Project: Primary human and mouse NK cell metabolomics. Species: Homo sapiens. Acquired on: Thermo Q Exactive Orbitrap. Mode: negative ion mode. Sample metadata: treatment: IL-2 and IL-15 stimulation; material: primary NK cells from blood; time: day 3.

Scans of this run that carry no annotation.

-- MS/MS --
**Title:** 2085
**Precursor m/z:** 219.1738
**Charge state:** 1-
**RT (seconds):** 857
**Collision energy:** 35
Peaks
[219.174,100]
[66.089,1]

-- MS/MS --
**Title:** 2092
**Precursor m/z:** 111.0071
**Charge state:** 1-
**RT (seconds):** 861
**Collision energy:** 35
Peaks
[68.994,100]
[85.028,24]
[106.161,14]
[86.931,13]

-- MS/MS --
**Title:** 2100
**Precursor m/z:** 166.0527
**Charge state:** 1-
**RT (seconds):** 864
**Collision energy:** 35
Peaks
[166.053,100]
[79.956,38]
[80.964,3]

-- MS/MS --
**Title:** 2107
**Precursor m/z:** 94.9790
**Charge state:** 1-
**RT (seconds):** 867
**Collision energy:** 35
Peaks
[76.968,100]
[94.979,46]

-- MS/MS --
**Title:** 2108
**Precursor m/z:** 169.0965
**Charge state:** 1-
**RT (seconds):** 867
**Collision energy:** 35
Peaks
[169.097,100]
[71.012,8]
[125.095,5]
[126.987,5]
[156.111,3]

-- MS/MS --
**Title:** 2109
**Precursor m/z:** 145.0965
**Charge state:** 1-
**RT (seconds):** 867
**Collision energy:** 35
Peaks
[145.096,100]
[101.059,10]
[56.994,7]
[127.050,6]
[83.049,5]
[100.924,5]
[118.039,5]
[86.089,3]

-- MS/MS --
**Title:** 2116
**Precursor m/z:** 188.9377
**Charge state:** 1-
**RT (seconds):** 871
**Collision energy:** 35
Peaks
[188.938,100]
[56.994,43]
[114.963,38]
[148.960,12]
[59.984,12]
[82.973,8]
[99.041,4]
[126.078,2]
[97.062,2]

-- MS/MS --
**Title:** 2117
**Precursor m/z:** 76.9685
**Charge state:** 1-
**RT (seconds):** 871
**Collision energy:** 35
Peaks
[76.968,100]
[58.970,1]
[59.966,1]

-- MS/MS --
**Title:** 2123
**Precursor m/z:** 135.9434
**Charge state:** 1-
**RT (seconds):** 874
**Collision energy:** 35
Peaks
[109.940,100]
[135.943,68]
[91.929,4]

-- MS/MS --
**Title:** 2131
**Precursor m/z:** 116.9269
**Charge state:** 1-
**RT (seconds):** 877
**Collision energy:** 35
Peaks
[116.927,100]
[99.924,23]
[73.028,1]

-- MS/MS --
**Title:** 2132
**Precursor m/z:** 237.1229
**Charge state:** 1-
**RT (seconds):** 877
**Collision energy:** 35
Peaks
[237.123,100]
[193.133,20]
[91.166,7]
[191.487,4]
[205.374,4]
[86.780,4]
[54.517,3]
[55.288,3]
[67.772,3]

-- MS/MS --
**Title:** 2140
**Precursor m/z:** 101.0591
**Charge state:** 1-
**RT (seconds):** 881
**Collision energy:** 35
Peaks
[101.059,100]
[74.992,26]
[56.994,17]
[60.992,10]
[71.012,4]
[86.872,2]
[56.923,2]
[50.021,1]

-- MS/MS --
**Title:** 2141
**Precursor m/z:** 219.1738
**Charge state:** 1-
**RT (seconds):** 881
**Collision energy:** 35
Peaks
[219.174,100]
[167.054,1]

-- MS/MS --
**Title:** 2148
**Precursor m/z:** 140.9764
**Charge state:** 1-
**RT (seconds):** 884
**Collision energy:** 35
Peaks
[74.992,100]
[56.994,9]
[122.966,6]

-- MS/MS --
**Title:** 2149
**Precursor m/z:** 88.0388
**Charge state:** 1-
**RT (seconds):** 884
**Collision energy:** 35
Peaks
[88.039,100]
[64.058,3]
[66.062,3]
[52.928,3]

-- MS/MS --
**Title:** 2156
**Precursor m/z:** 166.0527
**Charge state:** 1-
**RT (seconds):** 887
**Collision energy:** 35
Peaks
[166.053,100]
[79.956,36]
[80.964,3]

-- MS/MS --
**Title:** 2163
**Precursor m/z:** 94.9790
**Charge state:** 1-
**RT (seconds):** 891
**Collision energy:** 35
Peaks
[76.968,100]
[94.979,50]

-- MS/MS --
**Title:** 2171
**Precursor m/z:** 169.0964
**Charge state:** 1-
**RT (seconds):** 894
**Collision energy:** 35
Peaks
[169.097,100]
[71.012,7]
[125.095,6]
[80.081,3]
[58.901,3]

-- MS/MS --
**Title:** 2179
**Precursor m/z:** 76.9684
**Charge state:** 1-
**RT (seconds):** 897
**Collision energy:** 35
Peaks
[76.968,100]
[58.970,1]

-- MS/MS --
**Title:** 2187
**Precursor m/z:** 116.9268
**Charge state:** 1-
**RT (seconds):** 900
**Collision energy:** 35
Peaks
[116.927,100]
[99.924,20]
[73.028,2]

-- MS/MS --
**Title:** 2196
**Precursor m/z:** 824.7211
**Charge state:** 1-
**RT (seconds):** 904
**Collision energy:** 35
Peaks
[612.791,100]
[718.751,29]
[392.745,20]
[556.870,19]
[400.359,19]
[506.827,17]
[300.747,16]

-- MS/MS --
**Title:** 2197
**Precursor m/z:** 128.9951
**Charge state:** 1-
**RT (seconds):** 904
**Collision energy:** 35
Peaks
[128.995,100]
[68.994,77]
[58.992,75]
[85.028,7]
[70.947,3]
[65.941,3]

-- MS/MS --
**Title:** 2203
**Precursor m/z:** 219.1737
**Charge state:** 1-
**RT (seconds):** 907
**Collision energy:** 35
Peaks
[219.174,100]
[74.078,1]
[59.944,1]
[56.930,1]

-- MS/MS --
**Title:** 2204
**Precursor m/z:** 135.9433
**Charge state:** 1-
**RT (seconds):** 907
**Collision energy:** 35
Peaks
[109.940,100]
[135.943,65]
[91.930,4]

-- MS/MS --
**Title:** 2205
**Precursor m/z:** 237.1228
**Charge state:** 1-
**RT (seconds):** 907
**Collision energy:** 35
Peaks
[237.123,100]
[193.133,14]
[101.128,5]
[203.084,4]
[118.085,4]
[90.951,4]
[64.050,4]
[60.888,4]

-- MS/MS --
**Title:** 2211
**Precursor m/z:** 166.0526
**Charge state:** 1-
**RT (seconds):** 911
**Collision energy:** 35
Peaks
[166.053,100]
[79.956,35]
[80.964,3]

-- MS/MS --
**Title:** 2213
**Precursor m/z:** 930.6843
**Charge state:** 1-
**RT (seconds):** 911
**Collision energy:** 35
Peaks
[718.752,100]
[612.794,79]
[828.137,32]
[863.598,31]
[189.869,29]
[394.736,27]
[232.119,25]
[155.921,22]

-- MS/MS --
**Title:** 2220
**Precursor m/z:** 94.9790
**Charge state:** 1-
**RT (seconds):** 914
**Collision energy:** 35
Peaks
[76.968,100]
[94.979,47]

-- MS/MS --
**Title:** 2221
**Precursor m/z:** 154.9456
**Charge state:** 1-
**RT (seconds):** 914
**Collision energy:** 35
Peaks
[154.946,100]
[136.947,3]
[149.972,2]
[93.131,2]

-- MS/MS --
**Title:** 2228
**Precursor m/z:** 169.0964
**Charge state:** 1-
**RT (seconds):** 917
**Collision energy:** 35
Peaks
[169.097,100]
[71.012,7]
[101.044,5]
[81.952,4]
[60.014,4]

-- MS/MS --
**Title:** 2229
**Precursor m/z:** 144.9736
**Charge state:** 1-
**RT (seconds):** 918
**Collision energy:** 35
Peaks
[56.994,100]
[100.984,25]
[60.991,24]
[101.059,15]
[127.050,9]
[100.924,8]
[83.049,6]
[99.041,6]

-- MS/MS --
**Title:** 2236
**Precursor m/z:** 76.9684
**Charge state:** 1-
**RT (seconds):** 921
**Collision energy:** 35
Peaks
[76.968,100]
[58.970,1]
[59.966,1]

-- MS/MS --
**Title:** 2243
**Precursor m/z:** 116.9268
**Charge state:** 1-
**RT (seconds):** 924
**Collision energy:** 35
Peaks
[116.927,100]
[99.924,21]
[73.028,1]
[90.970,1]

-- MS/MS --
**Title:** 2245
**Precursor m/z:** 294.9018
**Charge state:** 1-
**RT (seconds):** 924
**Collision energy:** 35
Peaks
[188.938,100]
[206.948,27]

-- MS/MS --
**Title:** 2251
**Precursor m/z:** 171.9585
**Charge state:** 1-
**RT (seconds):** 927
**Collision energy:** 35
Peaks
[65.995,100]
[104.022,7]
[136.675,6]
[121.961,6]
[167.436,6]
[168.533,6]
[137.277,6]
[52.402,5]
[58.100,5]

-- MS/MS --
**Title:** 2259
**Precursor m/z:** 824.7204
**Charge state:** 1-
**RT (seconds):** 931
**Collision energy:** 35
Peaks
[612.793,100]
[506.830,41]
[718.756,22]
[188.938,17]
[400.865,15]
[206.948,8]
[68.090,5]
[294.901,3]

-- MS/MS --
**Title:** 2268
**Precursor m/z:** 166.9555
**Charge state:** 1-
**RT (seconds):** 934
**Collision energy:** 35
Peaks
[68.994,100]
[122.965,89]
[79.956,44]
[140.976,39]
[97.907,29]
[57.050,27]
[51.941,23]

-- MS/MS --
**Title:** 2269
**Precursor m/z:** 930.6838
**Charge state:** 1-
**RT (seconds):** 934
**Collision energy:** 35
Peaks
[718.757,100]
[612.794,58]
[824.717,24]
[188.938,16]
[206.948,9]
[665.778,8]
[400.866,7]
[506.830,7]
[68.090,4]
[128.125,3]
[141.141,3]

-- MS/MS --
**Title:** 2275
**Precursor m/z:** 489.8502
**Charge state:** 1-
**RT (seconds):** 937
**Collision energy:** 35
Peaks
[400.866,100]
[294.902,18]
[312.912,10]

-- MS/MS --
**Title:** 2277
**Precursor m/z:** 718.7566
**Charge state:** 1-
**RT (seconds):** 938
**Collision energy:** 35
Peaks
[506.829,100]
[400.866,91]
[188.938,42]
[612.792,36]
[294.901,20]
[206.948,12]
[312.913,7]
[559.810,5]
[114.963,5]
[56.994,5]
[416.202,3]

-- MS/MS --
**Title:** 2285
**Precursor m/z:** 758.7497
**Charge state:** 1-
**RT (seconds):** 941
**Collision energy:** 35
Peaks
[612.796,100]
[506.828,73]
[400.865,27]
[581.432,22]
[408.309,20]
[178.192,20]
[272.138,19]
[190.990,19]
[102.891,18]

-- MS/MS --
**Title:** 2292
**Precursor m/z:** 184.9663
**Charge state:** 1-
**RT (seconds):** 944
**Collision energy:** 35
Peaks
[114.956,100]
[135.943,42]
[82.053,30]
[140.052,27]
[98.942,25]
[144.897,24]
[153.077,23]
[63.025,19]

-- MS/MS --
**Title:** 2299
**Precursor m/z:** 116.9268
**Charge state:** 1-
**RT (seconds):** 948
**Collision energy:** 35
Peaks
[116.927,100]
[99.924,21]
[60.992,2]
[73.028,1]
[72.968,1]

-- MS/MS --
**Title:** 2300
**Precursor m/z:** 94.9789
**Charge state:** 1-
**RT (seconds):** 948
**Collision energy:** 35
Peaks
[76.968,100]
[94.979,48]

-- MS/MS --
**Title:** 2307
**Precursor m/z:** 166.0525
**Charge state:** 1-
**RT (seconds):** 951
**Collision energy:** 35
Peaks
[166.053,100]
[79.956,34]
[80.963,3]

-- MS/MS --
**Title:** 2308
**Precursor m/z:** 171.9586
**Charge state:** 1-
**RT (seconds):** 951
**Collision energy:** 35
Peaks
[65.994,100]
[96.958,68]
[123.141,56]

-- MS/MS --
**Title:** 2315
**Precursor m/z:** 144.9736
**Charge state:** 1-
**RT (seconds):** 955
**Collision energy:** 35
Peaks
[56.994,100]
[100.984,19]
[60.992,16]
[101.059,11]
[99.041,10]
[127.049,5]
[124.972,3]
[91.963,3]

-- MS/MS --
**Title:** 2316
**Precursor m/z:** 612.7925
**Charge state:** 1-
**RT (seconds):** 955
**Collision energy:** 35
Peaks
[310.876,100]
[176.501,64]
[232.203,58]
[91.702,57]
[172.537,50]
[62.262,47]
[56.998,47]

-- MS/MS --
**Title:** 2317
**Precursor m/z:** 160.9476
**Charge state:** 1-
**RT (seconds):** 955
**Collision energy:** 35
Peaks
[60.992,100]
[72.968,70]
[116.958,14]

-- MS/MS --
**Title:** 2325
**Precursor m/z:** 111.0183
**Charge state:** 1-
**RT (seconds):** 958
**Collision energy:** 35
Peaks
[111.018,100]
[87.721,19]
[70.602,18]
[65.262,17]
[91.368,17]
[50.143,16]
[106.466,16]
[56.423,15]

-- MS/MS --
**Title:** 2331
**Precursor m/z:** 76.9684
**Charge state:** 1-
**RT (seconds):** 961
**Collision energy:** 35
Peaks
[76.968,100]
[58.970,1]
